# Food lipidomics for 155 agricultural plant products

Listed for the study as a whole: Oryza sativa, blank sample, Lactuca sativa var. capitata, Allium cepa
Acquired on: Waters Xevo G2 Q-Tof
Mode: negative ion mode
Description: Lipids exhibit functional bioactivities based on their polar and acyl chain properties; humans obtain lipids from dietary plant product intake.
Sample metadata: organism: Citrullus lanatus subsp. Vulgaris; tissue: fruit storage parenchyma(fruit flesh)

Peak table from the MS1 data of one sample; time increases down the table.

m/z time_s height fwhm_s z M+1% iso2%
158.9765 692 4.4e2 4 - - -
146.8805 692 2.7e2 2 - - -
130.0398 692 2.0e2 2 - - -
219.8456 692 3.2e2 3 - - -
139.0083 692 1.8e2 3 - - -
144.8785 692 3.6e2 3 - - -
110.0390 692 2.3e2 2 - - -
122.0379 693 3.1e2 2 - - -
148.0547 693 2.9e2 3 - - -
144.8830 693 4.9e2 3 - - -
245.8946 693 4.2e2 2 - - -
142.8814 693 4.4e2 3 - - -
189.8606 693 1.6e2 2 - - -
320.7204 693 4.0e2 4 - - -
219.8498 693 3.5e2 2 - - -
199.8076 693 2.8e2 2 - - -
195.8077 694 3.4e2 3 - - -
322.7187 694 2.2e2 2 - - -
123.0584 695 2.1e2 2 - - -
182.8382 695 2.0e2 3 - - -
324.7159 695 1.5e2 1 - - -
187.9433 695 1.7e2 3 - - -
671.4627 696 2.2e2 3 - - -
231.9358 696 2.2e2 3 - - -
158.8920 696 1.5e2 1 - - -
669.4462 696 2.7e2 3 - - -
130.0402 696 2.2e2 2 - - -
221.8458 696 2.1e2 5 - - -
148.0495 696 2.0e2 2 - - -
322.7188 697 3.7e2 2 - - -
106.0387 697 4.0e2 1 - - -
127.0489 698 3.2e2 2 - - -
124.0509 698 1.7e2 3 - - -
245.8946 698 1.7e2 2 - - -
121.0394 699 2.4e2 4 - - -
157.9362 699 1.7e2 2 - - -
100.9342 699 4.5e2 3 - - -
221.8446 699 2.7e2 2 - - -
106.0420 699 1.8e2 2 - - -
320.7140 700 4.8e2 6 - - -
142.8833 700 3.6e2 3 - - -
136.0507 700 1.7e2 4 - - -
119.9468 700 2.8e2 2 - - -
299.2033 701 3.7e2 5 - - -
199.8082 701 3.2e2 2 - - -
255.8232 701 2.3e2 2 - - -
318.7172 701 1.5e2 2 - - -
197.8123 701 3.1e2 2 - - -
127.0514 701 2.0e2 4 - - -
669.4528 701 1.7e2 2 - - -
320.7178 702 4.3e2 2 - - -
191.8570 702 1.8e2 3 - - -
139.0069 702 3.7e2 2 - - -
146.8794 702 1.9e2 2 - - -
187.9389 702 1.9e2 3 - - -
195.8121 703 3.6e2 5 - - -
123.0564 703 2.6e2 2 - - -
671.4612 703 2.9e2 5 - - -
110.0335 703 1.6e2 2 - - -
124.0489 704 4.0e2 2 - - -
106.0405 704 1.6e2 2 - - -
322.7119 704 4.4e2 4 - - -
695.4591 704 1.9e2 2 - - -
146.9704 704 3.5e2 2 - - -
219.8482 705 4.6e2 5 - - -
187.9433 705 2.2e2 4 - - -
243.9005 705 4.8e2 2 - - -
257.8170 705 3.2e2 1 - - -
199.8052 705 2.8e2 5 - - -
123.0528 706 2.3e2 2 - - -
138.0191 706 1.6e2 2 - - -
142.8840 706 3.4e2 6 - - -
318.7219 706 1.6e2 4 - - -
695.4717 706 1.7e2 2 - - -
127.0514 706 1.6e2 1 - - -
106.0427 707 2.4e2 2 - - -
150.0674 707 1.6e2 4 - - -
485.2731 707 2.6e2 2 - - -
221.8387 707 2.1e2 4 - - -
181.9416 708 3.9e2 1 - - -
221.8467 708 3.5e2 4 - - -
130.9946 708 2.2e2 2 - - -
322.7122 708 5.1e2 1 - - -
100.9349 708 3.6e2 6 - - -
123.0559 708 2.9e2 2 - - -
324.7163 708 1.7e2 4 - - -
127.0509 708 1.6e2 2 - - -
199.8092 709 1.8e2 2 - - -
255.8193 709 3.2e2 1 - - -
219.8514 709 1.9e2 3 - - -
106.0396 709 1.6e2 2 - - -
136.0507 710 4.2e2 2 - - -
322.7193 710 3.8e2 2 - - -
119.9462 710 1.9e2 1 - - -
201.9551 710 1.5e2 2 - - -
243.8988 711 3.3e2 3 - - -
136.0564 711 1.8e2 2 - - -
199.8035 711 4.1e2 2 - - -
320.7228 711 3.1e2 2 - - -
158.9793 711 2.4e2 2 - - -
182.8386 711 2.2e2 3 - - -
180.8586 711 2.1e2 2 - - -
197.8099 712 4.2e2 2 - - -
671.4598 712 3.3e2 2 - - -
139.0105 712 2.2e2 2 - - -
219.8502 713 3.4e2 2 - - -
148.0516 713 3.1e2 1 - - -
322.7119 713 2.7e2 3 - - -
134.0373 713 1.6e2 2 - - -
162.8942 714 2.2e2 2 - - -
199.8072 714 2.1e2 2 - - -
124.0518 714 1.8e2 2 - - -
187.9406 715 1.8e2 1 - - -
430.6303 715 1.9e2 4 - - -
110.0375 715 1.6e2 4 - - -
255.8163 716 1.6e2 2 - - -
146.9649 716 4.8e2 7 - - -
119.9456 716 2.2e2 3 - - -
158.9745 716 5.1e2 3 - - -
320.7199 716 4.1e2 3 - - -
107.0235 716 3.5e2 1 - - -
322.7160 717 4.2e2 5 - - -
243.8968 717 3.5e2 2 - - -
201.9571 717 1.9e2 4 - - -
299.2037 717 5.5e2 3 - - -
197.8088 717 5.2e2 5 - - -
130.9857 717 1.6e2 1 - - -
219.8435 718 3.9e2 4 - - -
324.7158 718 2.6e2 2 - - -
127.0519 718 1.9e2 3 - - -
669.4652 718 1.7e2 3 - - -
130.0402 718 2.4e2 2 - - -
139.0058 718 2.1e2 2 - - -
148.0483 718 2.7e2 1 - - -
318.7183 718 1.7e2 2 - - -
671.4694 719 4.5e2 2 - - -
221.8442 719 1.7e2 2 - - -
139.0027 719 1.7e2 2 - - -
199.8074 720 2.6e2 3 - - -
137.0319 720 2.0e2 2 - - -
181.9394 720 1.8e2 4 - - -
187.9423 720 2.4e2 3 - - -
243.8967 720 2.3e2 2 - - -
131.0370 720 1.7e2 1 - - -
695.4677 720 1.7e2 3 - - -
137.0074 720 2.0e2 1 - - -
319.2262 721 1.8e2 2 - - -
107.0230 721 1.7e2 2 - - -
142.8816 721 2.9e2 2 - - -
136.0471 721 2.6e2 1 - - -
322.7134 722 3.7e2 1 - - -
430.6348 722 2.3e2 3 - - -
671.4543 722 2.1e2 3 - - -
320.7156 722 5.3e2 3 - - -
219.8390 722 4.6e2 2 - - -
144.8834 722 4.1e2 3 - - -
221.8418 722 3.1e2 2 - - -
324.7168 722 2.9e2 1 - - -
130.0384 722 2.5e2 2 - - -
299.2035 723 4.6e2 5 1 26 -
243.8989 723 2.9e2 2 - - -
123.0546 723 2.4e2 2 - - -
732.4455 723 2.3e2 2 - - -
144.8806 723 3.7e2 17 - - -
191.8596 723 2.4e2 1 - - -
106.0397 724 3.0e2 6 - - -
671.4705 724 2.4e2 3 - - -
318.7182 724 2.4e2 2 - - -
322.7198 724 5.1e2 5 - - -
142.8839 724 3.9e2 3 - - -
100.9288 724 3.4e2 2 - - -
199.8035 724 2.5e2 4 - - -
136.0527 725 2.3e2 1 - - -
106.0433 725 1.6e2 1 - - -
130.9897 725 1.6e2 3 - - -
259.8144 725 1.6e2 2 - - -
243.8991 725 2.6e2 2 - - -
162.8356 725 1.7e2 1 - - -
121.0351 726 2.1e2 1 - - -
320.7123 726 3.7e2 2 - - -
219.8409 726 2.6e2 2 - - -
187.9416 726 3.1e2 1 - - -
221.8433 726 2.0e2 2 - - -
199.8077 726 1.8e2 1 - - -
142.8819 727 3.2e2 3 - - -
324.7117 727 2.6e2 4 - - -
134.0366 727 2.4e2 2 - - -
144.8840 727 3.2e2 3 - - -
136.0491 727 2.0e2 3 - - -
123.0534 727 1.7e2 1 - - -
158.9738 728 3.3e2 3 - - -
162.8911 728 1.8e2 2 - - -
139.0090 728 1.5e2 4 - - -
121.0407 728 1.8e2 2 - - -
158.9682 728 1.6e2 3 - - -
112.9857 728 1.5e2 2 - - -
197.8073 729 4.8e2 14 - - -
181.9366 729 1.8e2 2 - - -
219.8421 730 5.1e2 1 - - -
199.8062 730 2.3e2 2 - - -
124.0527 730 3.2e2 1 - - -
158.9779 730 1.5e2 2 - - -
130.0392 730 1.7e2 3 - - -
195.8123 730 3.9e2 4 - - -
146.9669 730 3.8e2 2 - - -
669.4414 730 2.5e2 2 - - -
138.0213 730 1.9e2 4 - - -
320.7165 731 5.3e2 1 - - -
148.0499 731 1.8e2 2 - - -
219.8464 731 2.7e2 2 - - -
142.8795 732 5.3e2 2 - - -
257.8163 732 2.2e2 2 - - -
669.4511 732 1.8e2 3 - - -
137.0320 733 3.1e2 1 - - -
106.0383 733 2.2e2 2 - - -
107.0246 733 1.9e2 4 - - -
673.4786 733 1.7e2 5 - - -
201.9573 734 1.5e2 3 - - -
322.7186 734 3.7e2 6 - - -
299.2020 734 4.2e2 3 - - -
219.8428 734 3.6e2 6 - - -
671.4657 734 2.1e2 2 - - -
255.8292 735 1.7e2 2 - - -
130.0400 735 1.6e2 2 - - -
182.8409 735 2.5e2 2 - - -
160.8908 735 1.9e2 3 - - -
492.1030 735 1.7e2 1 - - -
195.8089 735 3.4e2 3 - - -
121.0344 735 2.3e2 2 - - -
216.8811 736 2.1e2 3 - - -
257.8205 736 1.8e2 1 - - -
299.2056 736 3.6e2 2 - - -
221.8399 736 2.3e2 3 - - -
138.0188 736 2.6e2 2 - - -
124.0526 736 1.7e2 5 - - -
139.0099 737 3.1e2 2 - - -
181.9412 737 1.8e2 2 - - -
158.9774 737 3.6e2 4 - - -
144.8764 737 3.0e2 2 - - -
430.6324 737 2.3e2 1 - - -
127.0525 737 1.8e2 2 - - -
130.0440 737 1.5e2 2 - - -
195.8018 737 3.3e2 2 - - -
146.8780 737 1.7e2 2 - - -
106.0423 737 1.6e2 2 - - -
136.0521 738 1.5e2 5 - - -
669.4532 738 2.6e2 1 - - -
199.8073 739 3.8e2 5 - - -
142.8849 739 4.7e2 3 - - -
130.9945 739 1.5e2 2 - - -
322.7164 739 4.3e2 3 - - -
671.4635 739 4.1e2 3 - - -
243.9001 739 2.9e2 4 - - -
324.7097 739 2.5e2 5 - - -
377.2752 740 2.0e2 1 - - -
144.8823 740 5.0e2 4 - - -
127.0521 741 1.6e2 2 - - -
299.2064 741 5.4e2 5 - - -
197.8044 742 4.9e2 4 - - -
697.4802 742 1.6e2 2 - - -
693.4604 742 2.0e2 3 - - -
221.8463 742 2.8e2 3 - - -
320.7150 742 4.0e2 6 - - -
121.0376 742 2.5e2 2 - - -
322.7133 743 3.9e2 3 - - -
324.7159 743 2.7e2 4 - - -
158.9755 743 5.1e2 4 - - -
137.0414 743 1.7e2 2 - - -
300.2055 744 2.5e2 2 - - -
181.9383 744 2.3e2 2 - - -
124.0530 744 1.5e2 2 - - -
106.0404 745 2.5e2 6 - - -
136.0528 745 1.9e2 2 - - -
137.0071 745 1.9e2 1 - - -
136.0496 746 1.6e2 2 - - -
195.8067 746 3.8e2 3 - - -
299.2013 746 3.7e2 2 - - -
187.9433 746 3.1e2 1 - - -
257.8109 746 3.1e2 2 - - -
127.0504 746 1.8e2 2 - - -
124.0485 746 1.9e2 1 - - -
322.7192 746 3.1e2 2 - - -
138.0199 746 2.1e2 4 - - -
695.4543 746 1.9e2 2 - - -
669.4582 746 1.9e2 5 - - -
119.9467 746 1.7e2 4 - - -
671.4696 747 2.4e2 2 - - -
243.8993 747 1.8e2 3 - - -
130.0434 747 2.2e2 5 - - -
324.7191 747 2.0e2 2 - - -
158.9733 748 4.3e2 9 - - -
123.0541 748 2.1e2 4 - - -
134.0329 748 1.9e2 2 - - -
318.7206 748 1.9e2 2 - - -
695.4699 748 1.9e2 5 - - -
107.0243 748 2.2e2 2 - - -
245.9493 748 1.8e2 3 - - -
122.0365 749 1.7e2 2 - - -
221.8431 749 3.9e2 2 - - -
100.9317 749 3.2e2 3 - - -
160.8929 749 2.0e2 2 - - -
142.8804 750 3.2e2 5 - - -
231.9359 750 1.8e2 2 - - -
110.0380 750 1.5e2 3 - - -
671.4798 750 2.0e2 1 - - -
195.8124 750 2.8e2 3 - - -
162.8411 750 2.2e2 2 - - -
123.0572 751 2.3e2 1 - - -
137.0119 751 1.8e2 2 - - -
199.8044 751 1.7e2 2 - - -
219.8410 751 3.8e2 2 - - -
148.0535 751 1.7e2 3 - - -
320.7135 752 4.5e2 3 - - -
195.8094 752 4.3e2 2 - - -
100.9327 752 4.0e2 2 - - -
144.8812 752 5.4e2 3 - - -
320.7190 752 4.7e2 4 - - -
255.8240 752 2.1e2 3 - - -
112.9970 752 4.1e2 2 - - -
142.8818 752 2.6e2 3 - - -
142.8849 753 2.0e2 3 - - -
130.9914 753 1.9e2 3 - - -
123.0531 753 2.9e2 2 - - -
324.7109 753 3.0e2 2 - - -
127.0513 753 1.8e2 3 - - -
197.8075 755 5.0e2 2 - - -
110.0379 755 2.3e2 2 - - -
146.9664 755 5.2e2 4 - - -
322.7171 755 4.4e2 2 - - -
180.8592 755 2.9e2 2 - - -
209.9471 756 1.5e2 2 - - -
124.0540 756 3.1e2 1 - - -
671.4669 756 2.5e2 6 - - -
106.0410 756 2.3e2 4 - - -
142.8784 756 2.2e2 3 - - -
243.9014 756 4.3e2 4 - - -
137.0107 756 3.0e2 3 - - -
695.4638 756 1.9e2 4 - - -
221.8418 757 1.6e2 2 - - -
121.0417 757 1.9e2 2 - - -
195.8139 757 3.8e2 2 - - -
139.0053 757 1.9e2 4 - - -
119.9465 757 2.6e2 4 - - -
138.0229 757 2.1e2 2 - - -
120.0578 758 1.7e2 1 - - -
697.4740 758 4.3e2 2 - - -
100.9366 758 2.4e2 1 - - -
695.4574 758 1.5e2 2 - - -
158.9763 758 4.0e2 4 - - -
299.1981 758 3.1e2 3 - - -
197.8073 759 3.0e2 3 - - -
123.0564 759 2.6e2 2 - - -
191.8551 759 2.2e2 1 - - -
100.9321 759 2.9e2 3 - - -
187.9409 760 2.1e2 2 - - -
119.9486 760 2.1e2 2 - - -
318.7191 760 2.0e2 3 - - -
125.0367 760 2.6e2 2 - - -
322.7151 760 4.2e2 5 - - -
669.4390 760 4.0e2 1 - - -
130.9891 760 2.2e2 4 - - -
107.0245 760 1.8e2 4 - - -
136.0534 760 1.9e2 1 - - -
693.4629 761 2.8e2 2 - - -
124.0493 761 2.1e2 4 - - -
182.8393 761 2.1e2 4 - - -
142.8806 761 2.5e2 2 - - -
106.0393 761 1.8e2 3 - - -
123.0513 761 1.6e2 4 - - -
121.0447 762 2.4e2 2 - - -
299.2035 762 2.0e2 2 - - -
139.0044 762 1.9e2 2 - - -
100.9344 762 3.0e2 3 - - -
197.8030 762 3.6e2 1 - - -
324.7185 762 2.8e2 2 - - -
299.2031 764 3.3e2 2 - - -
669.4469 764 3.1e2 1 - - -
142.8826 764 3.0e2 6 - - -
672.4702 764 2.8e2 1 - - -
121.0386 764 2.5e2 2 - - -
218.8785 764 2.3e2 1 - - -
123.0540 764 1.7e2 4 - - -
430.6242 764 2.5e2 2 - - -
137.0099 764 1.6e2 2 - - -
195.8126 765 2.7e2 4 - - -
197.8086 765 5.4e2 2 - - -
669.4567 765 3.4e2 4 - - -
134.0435 765 3.3e2 2 - - -
322.7144 765 3.2e2 2 - - -
693.4511 765 3.0e2 4 - - -
698.4769 765 2.7e2 2 - - -
322.7087 765 4.6e2 4 - - -
255.8221 766 3.2e2 6 - - -
107.0242 766 2.5e2 2 - - -
216.8786 766 2.2e2 2 - - -
134.0379 766 2.3e2 2 - - -
221.8450 766 5.1e2 3 - - -
160.8420 766 2.4e2 2 - - -
187.8571 766 2.2e2 1 - - -
136.0477 766 1.8e2 3 - - -
